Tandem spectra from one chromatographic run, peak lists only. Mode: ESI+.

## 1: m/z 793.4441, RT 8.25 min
strong (>30%): 793.4339
medium (5-30%): 791.5283 693.5021 692.4840 691.4955 674.4901 673.4847 662.4560 407.1230 375.2933 316.1810 303.1945 291.2025 195.0586

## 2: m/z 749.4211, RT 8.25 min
strong (>30%): 749.4114
medium (5-30%): 743.0667 669.5092 649.4728 630.4673 629.4594 327.1380 269.7079 255.1008 244.0022 243.1737 233.1795 175.9502 173.1502

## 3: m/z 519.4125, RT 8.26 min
strong (>30%): 519.4070 513.3691 511.3940 510.8929
medium (5-30%): 514.3718 513.8738 511.8967 298.7437 269.7191 231.1959 214.1577 174.1523 173.1532 115.1120

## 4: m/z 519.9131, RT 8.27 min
strong (>30%): 513.3688 511.3922 510.8913 173.1530
medium (5-30%): 514.3762 513.8681 511.8974 301.2173 298.7455 289.2367 272.1921 243.1723 233.1749 231.1962

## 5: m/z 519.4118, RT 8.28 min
strong (>30%): 513.8677 513.3671 511.3933 510.8916 173.1526 115.1115
medium (5-30%): 511.8965 502.3841 272.1971 269.7164 241.1965 233.1749 231.1922 177.0927

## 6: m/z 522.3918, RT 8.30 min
strong (>30%): 522.3848 519.9052 519.4069 513.8701 513.3696 511.8965 511.3936 510.8884 173.1532
medium (5-30%): 520.4105 514.3731 272.1942 231.1959 115.1112

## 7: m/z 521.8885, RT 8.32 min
strong (>30%): 521.8832 519.9084 519.4037 513.8651 513.3663 511.3929 510.8944 173.1552
medium (5-30%): 511.9024 455.2347 298.7405 270.2209 231.1943 115.1111

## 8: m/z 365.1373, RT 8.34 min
strong (>30%): 365.1355
medium (5-30%): 358.8055 339.1930 320.8934 151.0989

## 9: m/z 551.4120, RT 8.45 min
strong (>30%): 551.4067 549.4307 548.9279 548.4268 542.3907 540.4170 539.9141 173.1532
medium (5-30%): 542.8973 540.9109 269.7198 233.1786 231.1957 117.0924

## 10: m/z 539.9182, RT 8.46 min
strong (>30%): 539.9123 521.5049 520.5067 269.7216 264.2688 233.1702 173.1519
medium (5-30%): 272.1976 265.2740 243.1781 231.1959 214.1535 117.0897 115.1115

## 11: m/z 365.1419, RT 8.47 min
strong (>30%): 327.0987 281.0035 243.0914 199.1478

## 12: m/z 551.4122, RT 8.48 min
strong (>30%): 551.4055 548.9267 548.4240 540.4158 539.9119 173.1531
medium (5-30%): 549.4285 542.8915 542.3898 540.9185 269.7194 231.1935 117.0909 115.1106

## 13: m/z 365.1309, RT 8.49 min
strong (>30%): 365.1349
medium (5-30%): 307.9070 151.0963 97.0635
weak (<5%): 243.1002

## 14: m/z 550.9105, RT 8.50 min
strong (>30%): 550.9029 548.9249 548.4256 540.4113 539.9131
medium (5-30%): 542.8918 542.3887 540.9167 269.7201 243.1785 231.1949 173.1534 117.0929 115.1106

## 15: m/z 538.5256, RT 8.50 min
strong (>30%): 521.5121 520.5076 264.2692
medium (5-30%): 522.5140 503.4978 502.4993 405.3208 282.2769 265.2728 252.2731 233.1742 231.1944 175.1332 173.1540

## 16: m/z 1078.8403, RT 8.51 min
strong (>30%): 1061.7855 790.8698 658.3026 499.2802 491.3418 477.2886 289.2390 175.1258 173.1503 135.1015 115.1114

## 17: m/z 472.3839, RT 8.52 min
strong (>30%): 375.3462
medium (5-30%): 383.2877 376.3514 315.2309 297.2231 247.1686 196.1236 189.1662 179.1051 151.0951 121.0992 109.1020 109.0654 105.0719

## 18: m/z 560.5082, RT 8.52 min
strong (>30%): 560.5016
medium (5-30%): 557.4286 501.0536 351.0484 291.2186 289.2381 243.9370 221.0681 209.1662 177.1284 175.1126 115.1125
weak (<5%): 424.9215

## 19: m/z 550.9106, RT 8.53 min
strong (>30%): 550.9031 548.9300 548.4243 540.4125 539.9111
medium (5-30%): 542.8911 542.3877 540.9202 269.7209 231.1933 173.1532 117.0910 115.1128 115.0763

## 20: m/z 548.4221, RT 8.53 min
strong (>30%): 548.4241 540.4165 539.9096
medium (5-30%): 542.8904 542.3889 541.4201 540.9082 539.4995 308.2420 290.2364 289.2338 241.1983 173.1525 117.0883

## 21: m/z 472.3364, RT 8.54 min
strong (>30%): 375.3464
medium (5-30%): 383.2940 378.3557 377.3546 376.3521 315.2293 313.3147 277.1447 255.2087 215.1401 179.1068 151.0971 133.0833 109.0622

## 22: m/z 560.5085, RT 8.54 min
strong (>30%): 500.2654 466.7878 447.2462 445.2555 433.2595 392.8017 255.2261 205.1287 111.1155

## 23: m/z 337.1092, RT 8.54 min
strong (>30%): 335.2227 310.8408 247.2364 215.0234 193.0838

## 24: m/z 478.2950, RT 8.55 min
strong (>30%): 397.3277
medium (5-30%): 476.4157 475.3160 435.4638 399.3293 398.3310 338.3036 259.1143 237.2179 185.0147 184.8822 175.0968 149.1314 95.0836

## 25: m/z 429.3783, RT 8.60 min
strong (>30%): 429.3737
medium (5-30%): 427.2984 411.3605 349.7649 339.7830 261.1059 226.9510 225.8831 185.1556 147.1115 144.0925 129.9862 108.0901 107.0888

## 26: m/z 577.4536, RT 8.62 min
strong (>30%): 577.4485 571.4091 568.9336 173.1545
medium (5-30%): 575.4559 574.9219 569.9421 569.4344 559.5557 466.3156 311.2863 298.7384 243.1770 117.0903

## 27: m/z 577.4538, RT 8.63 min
strong (>30%): 577.4477 568.9329
medium (5-30%): 571.4071 569.9374 569.4369 272.1951 243.1735 233.1724 173.1542 117.0897 115.1129
weak (<5%): 570.4344 269.7203 231.1968

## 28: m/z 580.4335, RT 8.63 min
strong (>30%): 580.4254 578.4492 577.9481 577.4495 568.9347
medium (5-30%): 572.4153 571.9165 571.4120 569.9406 569.4372 272.1885 173.1526 117.0897 115.1095

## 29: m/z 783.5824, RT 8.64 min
strong (>30%): 783.5739 781.5962 781.0960 780.5941
medium (5-30%): 782.0103 781.8547 780.9599 780.4210 332.8661 303.1911 231.1978 173.1516 117.0919 115.1126

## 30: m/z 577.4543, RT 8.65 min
strong (>30%): 577.4477 568.9337
medium (5-30%): 571.9164 571.4128 569.9374 569.4359 269.7194 231.1962 173.1536 117.0895 115.1129
weak (<5%): 570.4323 243.1815 233.1756

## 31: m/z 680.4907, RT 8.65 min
strong (>30%): 664.4584 663.4502 439.2042 383.1390 327.0776
medium (5-30%): 665.4600 607.3876 496.2715 495.2639 384.1390 365.1383 328.0804 298.7489 251.0475

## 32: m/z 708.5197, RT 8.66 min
strong (>30%): 708.5110 664.4568 663.4524 495.2668 439.2029 383.1369
medium (5-30%): 665.4603 496.2654 440.2102 384.1447 328.0789 327.0762 251.0509 147.1176

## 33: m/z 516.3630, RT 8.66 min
strong (>30%): 420.3761 419.3720
medium (5-30%): 502.4970 484.2549 436.3971 421.3759 392.0459 347.9081 331.2072 321.1714 291.0739 195.1239 177.0892 134.1189

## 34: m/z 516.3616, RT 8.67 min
strong (>30%): 420.3766 419.3729
medium (5-30%): 436.4068 421.3748 363.0321 357.6579 321.1769 320.9398 233.1203 195.1220 188.9951 177.0951 151.1038 111.1164

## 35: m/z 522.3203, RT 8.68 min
strong (>30%): 442.3573 441.3530
medium (5-30%): 457.8199 443.3620 327.9047 294.2778 271.2350 271.1598 250.1808 233.1841 188.0997 177.1339 175.1259 115.0764

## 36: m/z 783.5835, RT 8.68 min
strong (>30%): 783.5748 781.5997 781.0941 780.5931
medium (5-30%): 781.5217 773.0908 772.5760 338.0970 234.1705 233.1774 231.1944 174.1591 173.1524 115.1126

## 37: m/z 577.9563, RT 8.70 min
strong (>30%): 577.9484 569.4358 568.9346
medium (5-30%): 571.9144 571.4141 570.4361 569.9371 301.2144 298.7407 233.1730 231.1963 173.1541 117.0924 115.1126

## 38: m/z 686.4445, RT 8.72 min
strong (>30%): 686.4390
medium (5-30%): 665.4542 609.4139 441.2128 401.2957 302.2056 300.2767 292.7043 252.0492 243.1523 224.1176 177.1170 130.9968 112.0847

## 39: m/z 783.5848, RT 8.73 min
strong (>30%): 781.5956 781.0938 780.5884
medium (5-30%): 781.3939 772.5917 772.0652 429.2827 233.1758 231.1983 175.1325 173.1550 117.0922 115.1127 101.0936

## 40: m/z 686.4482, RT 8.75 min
strong (>30%): 686.4425
medium (5-30%): 666.4639 547.4615 545.4398 502.8716 441.2096 384.1384 292.8778 281.9577 264.2766 185.1231 159.1359 141.1106 141.0870

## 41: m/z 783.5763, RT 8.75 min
strong (>30%): 783.5744 781.5936 781.0934 780.5955
medium (5-30%): 780.5148 775.0492 772.0751 369.2561 356.7825 231.1994 173.1533 157.1009 117.0924 115.1109

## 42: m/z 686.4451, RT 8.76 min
strong (>30%): 686.4400
medium (5-30%): 666.4540 665.4451 341.3312 308.1061 299.0616 296.8893 277.1343 243.1708 226.9779 174.1564 133.0894 117.0877 109.1032

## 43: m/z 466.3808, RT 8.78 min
strong (>30%): 451.4062 421.3547 371.2451 279.1669 251.2007 243.9421 239.1522

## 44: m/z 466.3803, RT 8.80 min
strong (>30%): 466.3740
medium (5-30%): 464.3003 463.3626 451.3743 422.3560 421.3492 410.2303 400.8139 268.0097 223.1364 170.9962 167.9861 132.0068 105.0709

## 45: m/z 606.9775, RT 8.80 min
strong (>30%): 598.4555 597.9494 530.4155 529.4077 524.4506 485.3888 269.7278 173.1542 133.0872
medium (5-30%): 604.4086 598.9565 347.0743 328.7478 233.1754

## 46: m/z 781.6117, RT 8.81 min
strong (>30%): 773.0634 772.0704 465.3666 233.1750 175.1330 173.1534 117.0913 115.1110
medium (5-30%): 772.3173 587.3187 367.2644 360.2156 269.7142 250.2438

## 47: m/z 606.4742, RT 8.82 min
strong (>30%): 606.4662
medium (5-30%): 600.4285 599.4568 598.9559 598.4575 597.9542 529.4092 525.4462 524.4540 507.4265 299.2416 231.1950 173.1528 133.0849

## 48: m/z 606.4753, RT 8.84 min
strong (>30%): 606.4667
medium (5-30%): 600.9358 600.4372 598.9570 598.4594 597.9534 529.4072 524.4531 173.1537 117.0915 115.1109
weak (<5%): 525.4521 231.1915 175.1349

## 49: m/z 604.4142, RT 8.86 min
strong (>30%): 269.7184 261.2058 233.1756 231.1931 173.1534
medium (5-30%): 597.9539 525.4542 524.4485 299.2406 289.2347 214.1576 175.1339 117.0921 115.1122

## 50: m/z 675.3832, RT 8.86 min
strong (>30%): 673.5166 672.4897 672.4158 663.4607 595.4020 556.4269 555.4268 447.2929 365.1400 285.8636 237.0771 198.9403 117.0963 97.0686

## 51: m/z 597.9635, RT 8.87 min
strong (>30%): 327.7596 298.7404 270.2221 269.7203 243.1736 233.1756 231.1960 174.1561 173.1520 115.1120
medium (5-30%): 299.2424 232.1969 214.1537 175.1339

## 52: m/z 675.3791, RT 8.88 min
strong (>30%): 675.3716
medium (5-30%): 673.5049 663.4418 596.5117 571.4157 556.4202 555.4315 365.1310 337.1091 295.2596 243.1180 239.0891 130.0949 121.0227

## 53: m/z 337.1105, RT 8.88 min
strong (>30%): 185.0121 184.8958 135.1154 107.9640

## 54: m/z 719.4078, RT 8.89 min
strong (>30%): 719.3975
medium (5-30%): 717.3504 716.6430 716.5367 600.4519 599.4479 596.5074 383.1841 309.1329 283.1103 281.2542 265.0992 177.0926 142.9404

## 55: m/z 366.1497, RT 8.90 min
strong (>30%): 364.1884 321.1606 320.8650 318.7743 241.1968 203.1008 155.1780 149.1307 131.0832

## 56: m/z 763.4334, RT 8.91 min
strong (>30%): 645.4677 644.4827 643.4727
medium (5-30%): 760.9000 662.4960 640.5518 505.3665 489.3563 463.3922 365.1279 271.1596 253.8481 231.1573 117.0928

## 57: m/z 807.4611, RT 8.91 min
strong (>30%): 807.4520
medium (5-30%): 719.3933 689.5067 688.4984 687.5009 643.5019 599.4423 443.8556 365.1678 289.2213 281.1801 241.2091 215.1460 107.9660

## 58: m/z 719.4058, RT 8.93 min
strong (>30%): 719.3986
medium (5-30%): 716.5306 618.4649 600.4481 599.4502 555.4539 239.0864 177.0914
weak (<5%): 641.5314 485.8397 420.3017 175.1354 109.1031 105.0260

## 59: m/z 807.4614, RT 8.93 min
strong (>30%): 688.5018 687.5005
medium (5-30%): 805.5566 720.4064 707.5097 706.5184 466.3027 465.3930 451.9722 282.2546 269.7161 149.0918 127.0740 97.0596

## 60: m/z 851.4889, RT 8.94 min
strong (>30%): 849.6401 849.3967 848.6000 763.4318 750.5562 733.5305 732.5265 731.5317 719.3781 643.4596 600.4648 285.1714 239.0875 106.9541

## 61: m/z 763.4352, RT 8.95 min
strong (>30%): 763.4241
medium (5-30%): 645.4795 644.4783 643.4753 463.3477
weak (<5%): 761.5883 761.5342 662.4900 599.4539 419.3201 286.1258 255.2337 239.0926 175.1601

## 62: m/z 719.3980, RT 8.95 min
strong (>30%): 719.3985 599.4505
medium (5-30%): 717.5195 716.5446 600.4536 558.8893 393.7758 379.9801 337.0982 331.1782 244.1173 215.1840 181.1198 177.0933

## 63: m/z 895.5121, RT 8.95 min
strong (>30%): 895.5041
medium (5-30%): 815.5803 795.5703 794.5610 777.5693 776.5514 775.5463 513.3355 496.3389 423.8022 382.3750 276.1158 247.2148 95.0915

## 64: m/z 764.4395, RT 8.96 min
strong (>30%): 764.4291 643.4773
medium (5-30%): 762.6891 762.6249 644.4861 563.3870 534.4033 517.8815 331.1712 309.2028 283.2655 233.0778 195.0652 99.8768

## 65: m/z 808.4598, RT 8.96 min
strong (>30%): 808.4542 688.5026 687.5057
medium (5-30%): 804.9999 689.5061 537.4778 507.3485 502.8713 303.0044 272.1231 250.1682 211.1723 173.0536 115.0785

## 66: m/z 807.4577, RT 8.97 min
strong (>30%): 807.4515
medium (5-30%): 804.5500 705.5568 688.4977 687.5006 391.7861 331.1782
weak (<5%): 805.4908 447.6925 415.8101 371.2605 302.1951 291.2570 264.2733

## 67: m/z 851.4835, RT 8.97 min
strong (>30%): 851.4775
medium (5-30%): 752.5414 751.5373 750.5371 733.5310 732.5185 731.5202 727.5679 670.6796 416.1710 327.2354 287.1424 269.2414 235.1006

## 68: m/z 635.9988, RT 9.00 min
strong (>30%): 635.9918
medium (5-30%): 634.4383 633.3972 632.5632 629.9573 627.9859 627.4722 626.9835 298.7445 269.7160 231.1944 173.1541 117.0910 115.1099

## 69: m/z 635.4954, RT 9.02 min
strong (>30%): 635.4895
medium (5-30%): 629.4510 627.9760 627.4797 626.9750 298.7422 270.2277 269.7213 233.1735 175.1305 173.1533 159.1385 116.1110 115.1121

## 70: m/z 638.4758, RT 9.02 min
strong (>30%): 638.4692 635.9924 635.4893
medium (5-30%): 636.4930 629.9620 629.4476 627.9774 627.4786 626.9832 231.1939 175.1328 173.1518 117.0898 115.1120

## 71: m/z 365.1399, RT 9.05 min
strong (>30%): 365.1364
weak (<5%): 363.1870 355.1994 327.2426 302.0465 285.2823 217.0399 213.1590 163.0698 156.0038 145.1037 133.0848

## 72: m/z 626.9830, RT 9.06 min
strong (>30%): 626.9749 173.1540 115.1109
medium (5-30%): 624.5109 347.2847 327.7608 301.2199 298.7373 272.1973 269.7186 241.2018 231.1956 175.1356 117.0919

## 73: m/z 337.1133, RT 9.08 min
strong (>30%): 335.2118 303.3022 133.0894 107.9661

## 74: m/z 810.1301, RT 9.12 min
strong (>30%): 810.1183
medium (5-30%): 808.6287 808.3378 807.9556 806.6203 459.2719 424.2979 301.2249 185.1340 173.1532 117.1179 117.0874 115.1118 115.0786

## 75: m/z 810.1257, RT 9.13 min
strong (>30%): 810.1175
medium (5-30%): 808.3015 807.5030 806.5426 801.9501 506.3596 407.2935 232.8746 231.1938 227.2027 173.1535 117.0923 115.1137 115.0743

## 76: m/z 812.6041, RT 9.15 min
strong (>30%): 812.5927 810.6174 810.1146 809.6182 173.1551
medium (5-30%): 808.7500 802.1033 801.6135 796.4376 794.7776 559.2890 291.2210 231.1974 115.1126

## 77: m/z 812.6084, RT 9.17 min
strong (>30%): 810.6147 810.1133 809.6153
medium (5-30%): 357.2820 173.1528 117.0887 115.1121
weak (<5%): 810.5532 675.3629 659.4971 456.3194 369.2736 319.9860 174.1591

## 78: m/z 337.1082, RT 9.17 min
strong (>30%): 337.1050
medium (5-30%): 335.2152 335.1792 150.0742 109.9688 107.9723

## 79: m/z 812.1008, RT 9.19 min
strong (>30%): 812.0922 810.1176 809.6135
medium (5-30%): 231.1967 173.1543 115.1098
weak (<5%): 801.0947 563.5096 561.4517 371.2413 299.2473 255.1550 232.1863 174.1510

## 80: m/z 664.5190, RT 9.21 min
strong (>30%): 664.5097
medium (5-30%): 662.9274 658.4659 656.5159 655.9998 551.3268 330.2381 328.2540 311.3004 294.2164 175.1312 173.1509 125.1005 117.0907

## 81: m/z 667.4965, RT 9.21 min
strong (>30%): 667.4889 665.5166 665.0109 664.5096 656.5046
medium (5-30%): 664.4351 655.9973 444.3250 383.8031 251.2070 203.1660 173.1519 117.0920 115.1109

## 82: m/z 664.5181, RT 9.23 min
strong (>30%): 664.5113
medium (5-30%): 656.9967 656.5011 655.9993
weak (<5%): 661.5666 661.4540 658.9625 658.4644 657.4976 495.2749 175.1285 173.1521 117.0911 115.0752

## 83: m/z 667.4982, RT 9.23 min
strong (>30%): 667.4891 665.0117 664.5074
medium (5-30%): 665.5125 658.9621 657.0124 656.5002 656.0038 311.3006 231.2007 214.1587 173.1554 115.1114
weak (<5%): 117.0899

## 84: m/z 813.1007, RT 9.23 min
strong (>30%): 813.0942 811.1238 810.6179 810.1172 809.6158
medium (5-30%): 803.8612 801.0903 619.4355 487.3312 371.2390 173.1532 145.1229 117.0898 115.1090

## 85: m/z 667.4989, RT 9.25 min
strong (>30%): 667.4915 665.5124 665.0123 664.5108
medium (5-30%): 658.9801 658.4760 657.0049 656.4969 655.9937 231.1957 173.1552 115.1108
weak (<5%): 405.3257 117.0915

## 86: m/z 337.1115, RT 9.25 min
strong (>30%): 335.2213 318.3630 191.1854

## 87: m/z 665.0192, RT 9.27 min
strong (>30%): 665.0112
medium (5-30%): 656.5001 655.9977 173.1533 117.0902
weak (<5%): 663.4998 658.9772 658.4812 657.4913 657.0035 289.2319 233.1718 231.1934 115.1124

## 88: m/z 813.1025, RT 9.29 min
strong (>30%): 813.0948 811.1257 810.6143 810.1177 809.6166
medium (5-30%): 810.2570 649.4773 561.4509 231.1918 185.1366 175.1323 173.1525 117.0903 115.1106

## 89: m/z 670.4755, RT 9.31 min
strong (>30%): 667.9900 667.4892 666.9891
medium (5-30%): 670.4685 668.4903 666.5217 658.4619 173.1531 115.1099
weak (<5%): 668.6814 658.9949 657.9971 429.2758 129.9839

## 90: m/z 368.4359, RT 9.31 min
strong (>30%): 366.1410
medium (5-30%): 366.0919 346.0380 324.3396 286.1360 141.1153 135.1155 123.0764

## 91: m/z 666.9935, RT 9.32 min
strong (>30%): 666.9893 665.0129 664.5124
medium (5-30%): 663.5906 657.0053 656.5006 655.9936 269.7192 231.1974 173.1532 117.0913 115.1113
weak (<5%): 658.9717 174.1570

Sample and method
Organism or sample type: Homo sapiens
Mass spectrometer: maXis
Run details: material: skin swab
Title: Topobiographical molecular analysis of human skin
